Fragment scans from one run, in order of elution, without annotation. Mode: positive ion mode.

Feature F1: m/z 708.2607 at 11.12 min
mass	Abundance
667.231	999
669.240	449
668.238	442
669.234	437
184.069	427
651.205	299
670.241	223
653.205	180
641.502	175
708.258	148
642.506	136
268.304	133
358.079	126
590.484	118
667.759	118
117.079	110
485.261	105
317.030	103
669.332	103
51.954	101
667.317	101
311.325	100
337.264	100
666.568	98
133.079	96
301.016	96
284.296	93
671.244	93
643.606	91
247.168	90
404.351	90
438.885	90
612.162	90
652.185	90
688.236	90
535.345	88

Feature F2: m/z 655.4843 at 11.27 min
mass	Abundance
655.486	999
588.529	398
653.458	143
299.301	113
311.294	113
175.153	112
284.286	112
279.227	110
252.974	102
372.286	102
305.145	100
617.633	98
90.970	97
251.166	95
645.686	95
258.253	93
589.487	93
598.443	92
175.018	90
652.548	90
263.249	88
591.536	88
639.613	88
283.274	87
336.268	85
371.282	83
215.128	82
340.290	82
464.979	82
499.483	82
652.625	82
298.287	80
327.281	78
446.292	78
589.537	78
590.496	78

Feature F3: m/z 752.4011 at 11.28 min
mass	Abundance
709.378	999
711.375	559
710.378	446
712.376	326
184.069	184
619.544	141
633.574	134
157.123	120
749.520	118
500.977	115
688.617	113
565.575	107
146.978	106
165.124	106
597.573	106
423.182	102
622.564	98
628.530	98
144.069	97
476.686	97
632.499	95
750.378	93
239.241	91
278.215	90
574.479	90
139.132	86
389.257	86
463.300	86
521.326	86
288.937	84
389.190	84
625.260	84
626.518	84
188.061	82
573.588	82
124.993	81

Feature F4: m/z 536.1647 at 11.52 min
mass	Abundance
282.277	999
299.061	874
281.050	727
149.043	447
221.077	416
262.252	394
415.040	386
223.058	350
282.044	350
239.090	341
281.290	341
147.063	316
342.013	316
504.112	314
301.057	311
283.283	286
326.960	280
359.034	266
536.168	255
344.974	252
503.093	230
300.069	228
107.068	225
300.297	222
222.929	194
518.460	191
283.050	189
167.056	186
133.080	183
215.121	178
430.396	175
283.028	172
327.323	172
467.781	169
308.926	166
148.980	164

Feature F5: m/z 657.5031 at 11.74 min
mass	Abundance
657.501	999
127.147	156
233.025	151
318.235	147
357.312	141
601.516	141
171.116	131
567.325	127
533.305	125
140.083	121
301.192	121
261.165	119
339.268	119
337.261	113
103.034	108
341.300	108
301.223	106
602.516	106
263.222	104
317.218	104
426.386	104
168.172	102
191.014	102
139.139	100
285.295	100
612.363	98
207.176	96
319.221	96
419.318	96
174.997	94
320.192	94
145.101	90
312.028	90
346.091	90
459.287	88
585.423	88

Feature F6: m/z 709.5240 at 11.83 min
mass	Abundance
124.084	999
125.081	189
607.396	148
125.115	146
706.540	145
313.212	134
663.471	129
375.234	118
411.329	115
91.907	113
638.494	113
229.186	111
339.019	111
125.066	106
425.246	104
638.654	102
639.484	102
403.093	99
551.301	99
641.547	99
91.979	97
123.085	97
316.135	97
498.524	97
177.112	95
221.138	95
532.383	95
519.409	93
524.573	93
643.294	93
530.392	92
265.261	90
642.513	86
185.073	85
573.880	85
589.534	85

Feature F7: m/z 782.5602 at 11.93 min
mass	Abundance
184.071	999
146.980	311
721.475	217
577.515	179
780.559	146
597.491	128
183.892	114
723.487	109
135.075	108
147.044	105
204.118	105
247.231	105
631.522	105
527.370	102
782.566	100
429.354	97
507.362	95
185.841	94
599.495	92
725.497	92
179.149	89
575.510	89
766.504	89
359.244	88
415.227	85
779.653	85
591.487	83
185.077	82
253.105	82
570.975	80
493.346	77
722.474	77
272.233	75
524.288	74
645.532	72
86.043	71

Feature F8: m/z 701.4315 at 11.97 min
mass	Abundance
184.072	999
645.364	930
646.371	651
645.462	180
356.063	162
185.076	139
125.001	126
576.486	124
569.330	117
631.377	115
647.378	109
530.245	106
633.501	104
474.334	98
563.508	98
625.402	98
311.253	97
374.350	95
86.095	93
699.514	93
181.152	91
317.198	91
354.183	91
569.389	91
367.337	89
383.308	87
430.082	87
616.510	87
310.303	86
321.233	86
656.401	86
183.103	84
513.154	84
228.144	82
417.242	82
335.242	80

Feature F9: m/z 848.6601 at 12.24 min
mass	Abundance
848.664	999
721.464	347
780.533	264
313.275	250
146.978	247
809.265	200
723.498	194
133.077	183
597.480	183
147.084	178
397.194	178
127.085	172
706.639	172
311.302	169
620.425	169
314.269	164
132.109	158
183.089	158
205.105	158
575.506	158
782.566	158
739.010	155
780.578	155
788.627	155
277.096	142
429.282	139
829.408	136
145.081	133
702.481	133
565.388	130
439.841	125
517.021	125
560.544	125
505.281	122
781.540	122
324.888	119

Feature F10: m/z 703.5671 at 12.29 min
mass	Abundance
184.069	999
124.997	159
206.144	140
242.279	124
216.919	122
336.188	122
149.058	119
185.066	119
610.745	119
683.497	119
261.216	111
447.148	111
495.991	111
576.581	111
577.340	111
605.226	111
137.053	109
265.151	109
639.627	107
684.558	107
545.539	105
701.666	105
125.018	101
434.369	101
161.140	99
686.562	99
319.271	97
362.989	93
369.338	93
519.000	91
635.529	91
185.098	89
197.220	87
336.224	84
382.275	84
432.925	84

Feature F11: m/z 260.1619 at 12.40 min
mass	Abundance
175.061	999
260.159	651
188.071	314
176.063	213
146.056	194
147.064	194
159.063	147
104.041	134
189.074	122
133.045	119
138.121	117
148.070	111
95.045	109
247.119	109
83.056	107
90.976	107
192.132	107
197.112	107
202.085	107
186.082	100
242.156	100
155.054	96
118.060	94
120.041	94
200.098	94
174.058	90
258.200	90
121.075	88
201.107	88
230.100	88
108.934	87
128.059	87
170.063	87
124.080	81
144.036	81
160.080	81

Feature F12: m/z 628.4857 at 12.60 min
mass	Abundance
560.498	999
561.505	298
158.963	132
353.267	100
137.133	96
568.601	93
290.725	90
588.470	81
452.371	73
465.547	72
303.032	71
359.229	69
561.604	69
337.303	68
501.398	68
269.237	67
625.651	67
99.077	65
261.961	65
576.495	65
562.511	64
193.988	61
359.158	61
197.152	60
247.060	60
162.046	59
223.056	57
233.919	57
145.942	56
346.270	56
355.280	56
560.846	56
563.542	56
564.269	55
214.952	53
368.287	53

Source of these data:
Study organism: Homo sapiens
MS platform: maXis
Preparation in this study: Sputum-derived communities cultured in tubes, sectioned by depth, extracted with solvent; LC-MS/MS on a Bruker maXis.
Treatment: untreated
Material: sputum culture section
Data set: 3D WinCF Tubes
